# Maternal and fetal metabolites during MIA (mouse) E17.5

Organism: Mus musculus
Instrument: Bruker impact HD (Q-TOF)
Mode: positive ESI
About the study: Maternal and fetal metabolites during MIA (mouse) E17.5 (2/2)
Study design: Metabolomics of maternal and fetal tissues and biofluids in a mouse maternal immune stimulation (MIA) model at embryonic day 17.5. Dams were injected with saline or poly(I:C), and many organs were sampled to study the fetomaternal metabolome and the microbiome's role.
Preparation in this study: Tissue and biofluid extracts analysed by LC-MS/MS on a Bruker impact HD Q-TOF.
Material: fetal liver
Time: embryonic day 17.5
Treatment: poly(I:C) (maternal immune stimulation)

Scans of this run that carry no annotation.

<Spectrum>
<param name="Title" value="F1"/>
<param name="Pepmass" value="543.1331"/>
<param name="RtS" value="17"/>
<Mz>76.0384 136.0658 156.0360 182.1333 200.0298 201.9337 206.0879 235.0471 235.0935 253.9755 257.9568 260.1504 276.1732 304.9945 347.1037 364.0645 365.1065 367.0944 372.1134 379.1120 381.0781 406.7222 408.0090 463.7910 510.1510 539.0015 541.1723 543.1327</Mz>
<rel>1 1 1 1 1 1 1 1 1 1 1 1 1 1 1 2 6 1 1 1 1 1 1 1 1 1 23 100</rel>
</Spectrum>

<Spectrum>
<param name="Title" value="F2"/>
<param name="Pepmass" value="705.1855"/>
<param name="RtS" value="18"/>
<Mz>132.0771 136.0616 174.8978 196.8843 205.0681 211.9900 216.0864 250.0996 295.9586 305.0865 326.0327 340.1951 347.9741 361.0441 365.1093 371.0118 371.1939 381.0828 384.1507 450.1632 527.1525 539.7448 541.1716 543.1378 604.0910 622.2596 703.2250 705.1863</Mz>
<rel>1 1 1 2 1 1 1 1 1 1 1 1 1 1 4 1 1 2 1 1 3 1 2 2 1 1 5 100</rel>
</Spectrum>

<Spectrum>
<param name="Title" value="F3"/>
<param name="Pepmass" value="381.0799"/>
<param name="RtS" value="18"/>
<Mz>98.9850 114.0437 114.0620 116.0715 118.0889 124.9368 130.0516 130.0891 136.0502 137.0491 152.0583 157.1176 162.0749 164.1065 178.0597 189.9847 190.1016 204.1264 207.1165 217.0551 234.0627 282.0172 310.0844 318.0707 343.0602 361.0228 379.1216 381.0806</Mz>
<rel>2 2 5 2 2 2 2 3 4 5 2 2 2 2 2 2 2 2 2 2 3 2 2 3 2 2 18 100</rel>
</Spectrum>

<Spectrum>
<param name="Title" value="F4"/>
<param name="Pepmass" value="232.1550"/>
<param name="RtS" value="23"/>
<Mz>85.0282 92.9268 116.9610 126.0553 127.9890 133.0503 141.0151 143.0390 156.0830 162.9655 169.0203 173.0414 173.0791 175.0369 186.0795 188.0440 189.0069 190.9558 191.9656 208.9734 214.0526 229.9746 232.1575</Mz>
<rel>58 3 3 6 5 6 10 4 5 5 4 6 7 5 3 5 6 4 4 3 4 4 100</rel>
</Spectrum>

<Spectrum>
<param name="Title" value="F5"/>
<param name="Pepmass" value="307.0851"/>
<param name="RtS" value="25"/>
<Mz>76.0232 81.0563 84.0439 85.0381 128.9827 130.0491 130.0891 131.0478 132.0777 136.0618 142.0378 160.0067 162.0219 171.0748 176.0897 179.0497 180.0457 207.0379 231.0531 243.0444 258.8297 262.9415 265.0303 284.9620 290.2853 305.1344 305.2331 307.0872</Mz>
<rel>70 13 83 11 16 100 14 12 10 11 25 10 15 10 10 27 11 10 30 13 10 14 15 14 11 11 17 24</rel>
</Spectrum>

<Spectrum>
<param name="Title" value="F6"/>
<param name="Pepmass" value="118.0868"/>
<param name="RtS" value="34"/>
<Mz>99.0060 118.0868</Mz>
<rel>9 100</rel>
</Spectrum>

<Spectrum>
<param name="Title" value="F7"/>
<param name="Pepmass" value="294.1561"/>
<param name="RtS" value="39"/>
<Mz>114.0658 122.0316 122.0992 127.0397 144.1081 147.1121 161.0667 162.0796 170.1182 197.0668 210.1108 212.1272 218.0652 230.1380 231.1358 248.1520 249.0263 249.1547 251.0738 258.1338 259.1293 270.9185 275.8419 276.1000 276.1445 277.1517 278.1422</Mz>
<rel>5 9 11 10 10 8 19 25 10 10 7 27 11 98 10 8 7 12 5 48 7 12 9 12 100 37 13</rel>
</Spectrum>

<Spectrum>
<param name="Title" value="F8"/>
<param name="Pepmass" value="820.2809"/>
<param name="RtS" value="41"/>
<Mz>85.0269 91.0394 127.0428 145.0502 163.0619 181.0706 246.1812 302.8834 310.2512 325.1165 339.0579 343.1265 428.0507 445.9685 482.0242 487.1311 487.1668 487.9814 488.1750 525.1229 558.3091 578.7907 611.0864 649.2201 651.1008 713.1832 811.2675 812.2698</Mz>
<rel>12 6 13 61 44 13 7 6 13 100 6 7 9 8 6 9 33 6 15 6 8 8 10 11 8 7 9 13</rel>
</Spectrum>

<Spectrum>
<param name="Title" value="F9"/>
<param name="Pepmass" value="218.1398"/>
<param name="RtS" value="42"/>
<Mz>85.0282 116.8407 157.0456 159.0685 165.0042 171.0000 218.1421</Mz>
<rel>31 2 5 19 5 4 100</rel>
</Spectrum>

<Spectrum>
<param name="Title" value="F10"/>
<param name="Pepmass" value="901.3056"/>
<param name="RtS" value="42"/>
<Mz>85.0301 127.0395 130.0462 137.0442 145.0129 145.0472 146.0390 163.0628 236.9298 269.0829 276.1447 289.0860 325.1125 362.0892 396.9283 430.7385 437.0778 451.1925 484.1206 487.1032 487.1654 631.2145 649.2098 650.2354 710.0990 806.2166 811.2668 825.3679</Mz>
<rel>25 9 5 8 5 47 6 25 6 6 6 10 100 6 6 9 5 5 8 5 37 7 14 6 5 6 7 5</rel>
</Spectrum>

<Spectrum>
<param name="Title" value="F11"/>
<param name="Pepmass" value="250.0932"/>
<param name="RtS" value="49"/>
<Mz>129.1045 136.0625 137.0561 142.0307 186.0208 187.9730 203.0493 207.0300 212.9893 215.1322 231.0761 237.0593 250.0972</Mz>
<rel>9 100 11 14 8 6 10 7 6 10 7 11 87</rel>
</Spectrum>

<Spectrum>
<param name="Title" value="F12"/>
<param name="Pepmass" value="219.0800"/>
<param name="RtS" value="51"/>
<Mz>76.0360 97.0665 112.0409 116.0516 116.0727 123.0632 131.0029 132.1047 143.0334 144.0143 159.0664 160.0034 160.0697 172.9535 175.0857 179.0650 195.0811 200.0884 201.0582 202.0555 215.0508 219.0821</Mz>
<rel>4 5 4 16 6 4 2 13 3 4 5 4 4 3 3 4 3 5 3 8 4 100</rel>
</Spectrum>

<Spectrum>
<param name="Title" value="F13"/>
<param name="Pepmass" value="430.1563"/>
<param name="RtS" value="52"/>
<Mz>106.0437 109.0200 119.0344 130.0861 136.0622 137.0453 143.9539 172.9886 191.0458 215.0484 238.0788 247.1380 252.0091 252.0687 313.9706 331.2067 344.0716 354.2097 358.9604 428.0360 428.2244 430.1525</Mz>
<rel>8 7 17 10 84 100 7 8 6 4 5 7 7 7 8 7 8 6 8 13 11 20</rel>
</Spectrum>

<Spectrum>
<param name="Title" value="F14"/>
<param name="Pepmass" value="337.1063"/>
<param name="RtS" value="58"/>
<Mz>87.0309 128.0979 132.0129 133.0624 134.0282 148.0465 170.9709 174.0019 185.9831 188.0384 189.0354 205.0641 215.8941 219.0182 222.0324 226.1536 242.0584 246.0758 259.0245 270.0138 284.0615 293.8723 295.0014 300.0952 303.0226 314.1039 333.9995 337.1031</Mz>
<rel>17 12 11 8 8 9 6 10 6 5 8 17 14 8 11 9 6 14 8 14 5 11 11 8 13 10 10 100</rel>
</Spectrum>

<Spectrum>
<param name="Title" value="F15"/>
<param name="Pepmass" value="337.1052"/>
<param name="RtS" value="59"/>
<Mz>81.0338 131.0023 132.0112 148.0428 161.0648 189.0247 205.0619 206.0647 217.1183 218.9627 219.0529 253.0189 254.0639 263.0100 264.0076 289.1286 292.1174 319.1009 326.0776</Mz>
<rel>30 20 22 61 40 30 100 29 30 18 41 20 24 54 26 15 29 20 32</rel>
</Spectrum>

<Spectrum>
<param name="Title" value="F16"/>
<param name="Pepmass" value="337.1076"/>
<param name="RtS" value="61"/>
<Mz>102.0464 148.0353 185.0801 189.0300 200.0773 204.0348 205.0663 208.8804 226.9624 261.8991 273.9571 279.8415 298.9579 301.0417 314.9450 319.0015 321.0952 322.0638 324.9789 330.9731 335.1008 337.1054</Mz>
<rel>6 7 8 6 10 6 5 6 6 6 6 5 4 8 4 4 6 7 8 7 11 100</rel>
</Spectrum>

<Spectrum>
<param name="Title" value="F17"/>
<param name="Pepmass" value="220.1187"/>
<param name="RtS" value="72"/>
<Mz>90.0564 98.1289 128.1207 142.0247 146.0668 149.0169 202.1090 203.0252 203.1116 217.0965 220.1164</Mz>
<rel>39 10 13 17 12 13 16 9 5 9 100</rel>
</Spectrum>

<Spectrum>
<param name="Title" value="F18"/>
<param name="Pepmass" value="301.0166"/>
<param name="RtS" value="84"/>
<Mz>119.0593 123.0526 163.0226 163.0445 164.9810 173.0321 177.0100 182.0260 182.9916 185.0837 186.0542 186.0881 189.0915 194.0482 204.0354 204.9923 221.0316 221.0630 221.9604 222.0623 230.0722 231.0982 257.0869 262.0438 272.1624 281.0973 298.9946 301.0161</Mz>
<rel>12 9 10 8 13 11 9 10 8 43 22 29 6 7 10 8 7 100 5 14 7 14 6 18 7 9 9 15</rel>
</Spectrum>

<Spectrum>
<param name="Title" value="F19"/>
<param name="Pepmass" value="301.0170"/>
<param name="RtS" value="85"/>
<Mz>85.0266 116.0416 133.0707 136.0430 136.0607 156.0317 157.0886 169.0626 170.0731 175.0390 180.0161 185.0834 186.0901 190.9971 221.0564 222.0627 223.0593 229.0099 257.0582 283.1333 290.8132 298.9578 299.0088 299.0854 301.0156</Mz>
<rel>11 9 9 11 6 4 8 7 12 14 11 19 36 8 100 12 23 7 13 7 15 10 23 14 28</rel>
</Spectrum>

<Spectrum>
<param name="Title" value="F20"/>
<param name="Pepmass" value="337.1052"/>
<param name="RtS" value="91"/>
<Mz>143.0319 151.0073 196.9289 205.0619 234.9857 273.9850 279.1217 289.0470 292.1780 292.7703 321.1081 337.1042</Mz>
<rel>6 6 7 7 7 8 5 8 4 7 4 100</rel>
</Spectrum>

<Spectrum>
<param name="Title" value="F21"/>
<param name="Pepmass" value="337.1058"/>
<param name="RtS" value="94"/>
<Mz>130.9991 177.0087 181.9811 189.0267 191.0251 209.0995 225.0263 263.2730 264.0821 266.9347 292.1266 296.9717 316.1439 321.0310 334.1298 337.1069</Mz>
<rel>5 11 6 6 6 6 12 4 10 7 5 8 6 8 5 100</rel>
</Spectrum>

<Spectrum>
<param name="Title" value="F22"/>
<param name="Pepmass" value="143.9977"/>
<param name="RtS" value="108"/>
<Mz>84.9587 117.0642 118.0680 121.9689 122.0245 126.0150</Mz>
<rel>40 33 48 28 100 29</rel>
</Spectrum>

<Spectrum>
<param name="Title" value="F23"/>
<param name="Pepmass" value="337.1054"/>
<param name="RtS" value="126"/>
<Mz>106.1369 149.0117 159.0586 180.9759 188.9084 216.0866 225.0749 241.0206 243.0657 265.9668 290.0588 292.9036 292.9541 295.1361 298.0391 299.1687 335.2014 337.1044</Mz>
<rel>4 7 7 5 5 5 7 8 5 11 5 8 9 9 6 6 10 100</rel>
</Spectrum>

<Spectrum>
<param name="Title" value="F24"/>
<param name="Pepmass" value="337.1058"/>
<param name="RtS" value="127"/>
<Mz>82.0716 135.1222 152.0549 174.9911 179.0568 182.0851 233.8984 239.0279 246.9846 265.0218 283.0052 307.9180 312.8571 313.8882 315.1917 319.2578 337.1056</Mz>
<rel>7 8 12 6 11 10 6 9 7 7 10 8 6 9 7 12 100</rel>
</Spectrum>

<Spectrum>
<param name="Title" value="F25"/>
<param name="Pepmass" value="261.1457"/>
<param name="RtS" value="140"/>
<Mz>84.0433 86.0561 86.0973 130.0477 130.9991 132.0977 149.0128 162.9886 167.0241 178.9433 186.9571 186.9850 190.9243 192.9740 194.9387 198.1120 220.0893 223.0483 230.0600 244.1155 244.1974 254.0215 256.8106 259.0986 261.1420</Mz>
<rel>6 5 20 13 7 27 8 7 7 7 8 13 9 6 6 11 5 14 7 7 7 10 12 6 100</rel>
</Spectrum>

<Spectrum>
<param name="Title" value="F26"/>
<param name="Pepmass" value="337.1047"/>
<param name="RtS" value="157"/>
<Mz>110.0672 136.0585 208.9773 238.0813 246.9759 257.1620 262.9231 263.0043 291.1111 293.0263 306.9695 316.8916 318.2217 335.1727 335.2292 337.1024</Mz>
<rel>8 5 8 6 7 6 4 18 5 11 8 4 7 5 10 100</rel>
</Spectrum>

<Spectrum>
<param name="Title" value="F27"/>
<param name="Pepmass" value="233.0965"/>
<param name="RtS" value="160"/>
<Mz>86.9863 87.0270 100.9715 105.0716 112.0357 113.0446 113.9626 115.0340 130.0507 130.0709 132.0126 144.9608 149.9760 176.0737 176.9816 192.9846 194.0283 196.9652 200.0458 208.9810 209.9937 216.0764 231.1619 233.0982</Mz>
<rel>5 6 6 8 15 7 8 7 17 25 5 4 6 5 6 11 6 7 8 9 3 21 7 100</rel>
</Spectrum>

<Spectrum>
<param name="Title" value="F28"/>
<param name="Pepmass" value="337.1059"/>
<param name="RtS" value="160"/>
<Mz>124.9958 165.0507 179.0495 186.0029 193.1187 217.9295 234.9810 239.1564 240.0385 244.0193 244.9509 263.0053 264.9865 279.9442 311.0225 319.2773 324.9873 334.7426 337.1061</Mz>
<rel>9 5 6 6 4 4 6 5 6 5 12 5 8 9 6 5 7 5 100</rel>
</Spectrum>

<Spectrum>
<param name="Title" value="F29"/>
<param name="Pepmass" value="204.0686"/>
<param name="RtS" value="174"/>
<Mz>86.0938 110.0574 113.0070 119.0882 130.0493 131.9931 133.0329 171.8923 185.0359 189.0747 200.9691 204.0705</Mz>
<rel>6 9 13 12 13 6 9 8 8 6 10 100</rel>
</Spectrum>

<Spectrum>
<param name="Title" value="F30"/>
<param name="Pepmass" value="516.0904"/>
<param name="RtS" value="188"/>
<Mz>97.0283 136.0624 137.0410 179.0362 224.9611 243.0085 250.0893 258.0695 258.1535 267.9863 275.0888 319.1350 340.6917 344.0215 349.0625 388.9927 397.0551 401.0907 406.0234 406.3152 421.4680 427.0881 430.0423 447.0434 448.8604 469.1395 513.7326 516.0910</Mz>
<rel>15 97 7 8 7 8 8 11 7 7 8 7 7 7 10 9 7 7 7 7 8 7 9 7 10 7 6 100</rel>
</Spectrum>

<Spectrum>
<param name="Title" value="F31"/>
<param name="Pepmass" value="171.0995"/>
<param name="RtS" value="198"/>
<Mz>84.9632 85.0639 100.9919 112.0286 128.9547 128.9904 129.9877 143.9953 148.0176 150.0123 161.0987 171.1001</Mz>
<rel>10 6 14 11 5 11 9 9 9 7 15 100</rel>
</Spectrum>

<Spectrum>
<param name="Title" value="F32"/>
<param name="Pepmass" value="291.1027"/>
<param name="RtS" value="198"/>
<Mz>84.0457 111.0246 116.0138 131.0871 156.0233 156.0470 168.1389 169.0814 184.0238 184.0385 184.1103 186.1050 188.0726 194.0642 200.0372 201.0348 207.0212 213.0609 215.1404 241.9823 242.0526 244.1335 273.0930 274.1100 283.1733 284.8507 289.1624 291.1023</Mz>
<rel>12 9 12 11 12 44 9 8 8 16 11 10 27 8 33 11 11 8 12 8 21 13 13 10 9 10 8 100</rel>
</Spectrum>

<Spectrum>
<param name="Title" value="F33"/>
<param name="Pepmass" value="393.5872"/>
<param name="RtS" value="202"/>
<Mz>107.0884 136.0399 136.0622 137.0638 147.0791 155.0826 182.0995 187.0790 194.0704 198.1014 199.0803 216.0781 232.0909 232.1051 243.0806 245.0942 275.2783 276.0562 308.9965 338.7554 341.1256 342.1792 342.6989 348.0721 349.0675 359.1367 380.4155 391.2314</Mz>
<rel>4 4 100 12 4 4 4 4 4 7 4 10 4 4 5 4 4 4 4 4 8 4 5 43 7 7 6 6</rel>
</Spectrum>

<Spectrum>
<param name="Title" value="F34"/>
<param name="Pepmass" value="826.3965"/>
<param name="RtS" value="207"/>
<Mz>127.0488 148.0674 169.0971 187.0715 187.1055 201.0908 240.1347 241.0551 241.0829 242.0838 259.0925 260.0947 266.0046 311.1665 330.1331 331.1380 401.1648 426.2313 427.2365 498.2133 509.4605 570.2538 628.7128 640.2911 641.2977 642.2999 720.5133 826.3918</Mz>
<rel>7 6 16 7 6 6 34 5 28 8 18 8 6 6 55 9 15 28 14 9 6 6 6 100 21 9 6 22</rel>
</Spectrum>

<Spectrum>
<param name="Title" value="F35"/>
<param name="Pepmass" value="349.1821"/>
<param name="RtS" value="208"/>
<Mz>105.0713 116.0718 118.0842 119.0537 120.0795 127.0341 132.1004 148.0649 157.1351 179.0537 184.9888 195.0410 220.1395 221.0057 223.1016 223.1326 228.0800 229.1754 235.1136 252.1094 261.1224 263.0574 319.0474 330.1067 333.9326 344.1964 346.7708 349.1821</Mz>
<rel>8 7 9 8 16 6 7 7 7 9 9 12 8 7 8 7 8 8 7 8 9 10 8 9 7 7 9 100</rel>
</Spectrum>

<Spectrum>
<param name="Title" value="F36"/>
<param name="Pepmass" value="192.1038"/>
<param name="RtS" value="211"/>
<Mz>112.0272 125.9667 135.0431 136.9582 138.0668 146.9970 147.0329 164.9869 178.0155 187.9714 192.1016</Mz>
<rel>19 10 11 7 6 8 16 10 14 9 100</rel>
</Spectrum>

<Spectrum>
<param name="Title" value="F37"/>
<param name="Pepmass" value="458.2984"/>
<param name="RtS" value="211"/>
<Mz>76.0213 86.0946 112.0890 132.0526 157.0960 199.1456 199.1823 203.1052 213.1580 227.1237 227.1781 228.1847 232.1348 232.1894 233.0660 247.9899 260.1289 317.1935 326.2397 343.2081 350.1719 371.7008 386.6638 407.8723 426.4481 435.4618 441.0789 458.2986</Mz>
<rel>12 28 14 14 12 13 45 12 29 12 100 14 29 13 13 14 20 18 38 17 14 14 12 18 22 16 13 85</rel>
</Spectrum>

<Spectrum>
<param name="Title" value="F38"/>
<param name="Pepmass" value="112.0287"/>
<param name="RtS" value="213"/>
<Mz>90.0162 93.0198 99.0233 106.0305 112.0303</Mz>
<rel>10 40 12 15 100</rel>
</Spectrum>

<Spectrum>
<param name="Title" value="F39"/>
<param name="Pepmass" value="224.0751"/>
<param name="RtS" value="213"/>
<Mz>76.0224 86.9880 105.0024 113.0699 120.0122 120.0824 131.0715 134.8494 134.9785 135.0257 159.9673 162.9904 172.9557 178.0777 187.0746 197.0136 198.0235 199.0329 205.0284 207.0476 213.0172 224.0769</Mz>
<rel>13 14 13 8 10 55 11 11 6 74 11 11 9 20 14 15 19 13 11 10 11 100</rel>
</Spectrum>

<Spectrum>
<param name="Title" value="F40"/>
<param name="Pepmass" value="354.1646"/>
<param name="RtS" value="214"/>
<Mz>121.0645 123.0446 124.0256 148.0824 160.9997 168.0669 177.0889 178.0019 184.9892 186.9901 197.9940 209.1044 212.0842 221.0913 227.0711 229.0354 248.0503 261.1326 265.0223 281.0528 290.0277 304.1993 324.1549 325.3384 346.0688 347.1591 352.2086 354.1642</Mz>
<rel>7 6 9 11 9 8 5 7 5 10 7 6 6 7 7 6 5 6 6 6 8 6 12 5 7 11 6 100</rel>
</Spectrum>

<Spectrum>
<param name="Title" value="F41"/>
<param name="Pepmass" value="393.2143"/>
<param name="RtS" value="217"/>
<Mz>118.0311 139.0710 152.0561 161.0372 162.1270 179.0418 195.1030 196.0965 197.1018 197.1302 205.0589 217.1434 219.1419 262.0584 263.1354 264.9908 269.0284 270.9757 272.1381 292.0946 301.1724 303.9380 308.1006 312.6684 321.0505 377.1343 391.1793 393.2097</Mz>
<rel>6 6 6 9 7 14 7 10 6 7 6 7 7 8 7 7 7 7 8 10 6 11 6 8 7 12 8 100</rel>
</Spectrum>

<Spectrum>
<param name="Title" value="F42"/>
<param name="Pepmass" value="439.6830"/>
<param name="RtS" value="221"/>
<Mz>131.0558 144.1014 161.9588 176.8959 185.0300 200.0763 214.2034 230.7400 237.1376 259.1161 270.1046 275.1245 280.1393 284.0933 323.1133 329.1387 331.0953 349.1124 354.9878 358.0617 390.2289 401.1657 402.1651 418.6655 430.6754 437.1489 437.1963 439.6833</Mz>
<rel>11 12 11 12 11 10 13 11 14 14 10 16 30 11 11 12 14 10 13 11 11 21 13 13 13 11 13 100</rel>
</Spectrum>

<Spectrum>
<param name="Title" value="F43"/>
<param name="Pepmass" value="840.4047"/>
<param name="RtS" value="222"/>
<Mz>130.0510 169.0970 173.0910 187.1386 200.1079 201.1259 202.1246 240.1321 241.0856 258.1421 259.0945 272.1588 302.1341 311.1737 330.1312 331.1263 369.9957 401.1714 440.2481 441.2573 529.2263 555.9595 569.2562 640.2948 641.2911 718.9834 796.3646 803.5739</Mz>
<rel>13 23 8 9 9 62 10 41 15 9 23 8 8 10 32 8 8 43 14 16 10 7 11 100 19 8 9 10</rel>
</Spectrum>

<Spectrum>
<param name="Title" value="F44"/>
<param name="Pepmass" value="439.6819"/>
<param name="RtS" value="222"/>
<Mz>150.0405 177.2199 179.0457 185.0999 187.0784 187.1462 273.8976 280.1408 281.1291 282.1535 283.0189 298.1572 304.9171 307.0123 311.0717 311.1469 312.9425 316.9585 333.0547 339.1340 354.1185 366.0392 386.6631 401.1549 402.1667 432.6806 437.1552 439.6821</Mz>
<rel>10 13 10 11 11 10 16 19 11 12 11 20 13 12 10 12 10 11 10 15 13 10 11 23 15 11 11 100</rel>
</Spectrum>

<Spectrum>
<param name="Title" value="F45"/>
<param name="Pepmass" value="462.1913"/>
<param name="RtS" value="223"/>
<Mz>120.0802 137.0952 155.1072 162.0262 179.0479 179.1254 200.1386 202.0928 219.1517 233.0597 242.1476 277.2325 279.9867 297.1336 304.9944 307.9484 308.0903 310.0815 370.9213 373.1667 393.8420 394.0919 396.2895 399.0370 428.2661 445.0040 455.1122 459.7123</Mz>
<rel>8 7 8 8 35 8 9 7 10 13 13 8 7 9 8 10 100 8 8 10 8 7 7 7 7 8 7 10</rel>
</Spectrum>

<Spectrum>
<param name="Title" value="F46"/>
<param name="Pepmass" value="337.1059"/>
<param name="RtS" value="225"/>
<Mz>161.8043 162.0195 167.0195 191.0279 197.0761 199.9602 210.9877 214.0241 219.9969 221.0397 227.1080 229.1024 235.9653 255.0340 256.9930 262.9977 264.0748 266.9756 275.1267 291.6997 291.9805 299.1621 311.0692 319.0622 328.1339 331.7859 334.0932 337.1072</Mz>
<rel>9 6 5 5 4 4 4 6 5 5 5 4 7 11 7 6 7 3 6 7 9 7 7 14 6 4 6 100</rel>
</Spectrum>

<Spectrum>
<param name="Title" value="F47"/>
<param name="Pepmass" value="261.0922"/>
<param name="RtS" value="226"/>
<Mz>98.0944 100.0761 112.0787 117.0173 122.0252 125.0457 131.0014 132.0128 139.1111 140.0548 140.1142 142.0699 143.0289 145.0682 149.0119 150.0128 151.1084 158.0812 178.9621 185.9676 189.0466 193.0000 201.0732 214.0623 224.0645 243.0479 243.0803 261.0917</Mz>
<rel>11 14 22 11 23 10 11 8 31 10 10 12 8 10 27 10 10 23 11 8 12 16 10 13 12 12 22 100</rel>
</Spectrum>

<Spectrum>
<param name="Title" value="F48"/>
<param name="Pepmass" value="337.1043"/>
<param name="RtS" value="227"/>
<Mz>94.0622 117.0898 123.0566 147.9857 149.0153 153.0592 193.9966 213.0683 216.0462 217.9714 217.9899 223.1632 229.1543 230.1552 249.0970 255.9902 261.0397 263.0052 278.1938 286.1506 289.0692 299.1486 316.0928 316.9968 334.9672 335.1073 335.1281 337.1063</Mz>
<rel>9 8 14 10 13 8 10 8 10 14 12 11 12 14 8 15 10 16 10 8 14 8 8 10 14 9 8 100</rel>
</Spectrum>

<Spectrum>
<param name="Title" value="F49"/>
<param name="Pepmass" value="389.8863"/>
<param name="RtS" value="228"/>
<Mz>103.0551 110.0691 129.0565 129.1130 132.1048 149.0193 163.0732 166.0566 175.0328 181.1348 197.1659 220.1138 238.1434 240.1339 253.7604 254.0123 260.1370 262.1146 291.1854 296.1678 301.6785 314.8798 319.1652 337.8579 351.2766 360.6703 369.8820 388.1737</Mz>
<rel>33 68 35 39 100 35 35 47 45 32 34 61 39 71 35 47 33 36 41 60 34 33 34 35 34 38 34 72</rel>
</Spectrum>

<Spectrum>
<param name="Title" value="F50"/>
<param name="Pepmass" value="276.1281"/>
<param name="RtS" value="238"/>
<Mz>84.0797 85.1027 86.0025 112.0197 122.0244 129.0367 133.0165 136.0889 136.9275 150.0376 150.1269 165.0204 184.9306 195.0009 195.0904 196.0853 209.0367 212.1159 213.1123 223.0824 223.1362 242.1160 243.0858 245.0497 249.0216 250.0290 259.1554 276.1249</Mz>
<rel>8 8 6 8 5 8 8 8 8 7 7 9 7 5 14 7 9 9 6 5 10 5 6 10 9 6 8 100</rel>
</Spectrum>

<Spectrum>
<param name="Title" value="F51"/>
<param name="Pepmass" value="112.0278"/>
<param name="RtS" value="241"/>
<Mz>79.0191 93.0197 99.0051 112.0290</Mz>
<rel>15 22 11 100</rel>
</Spectrum>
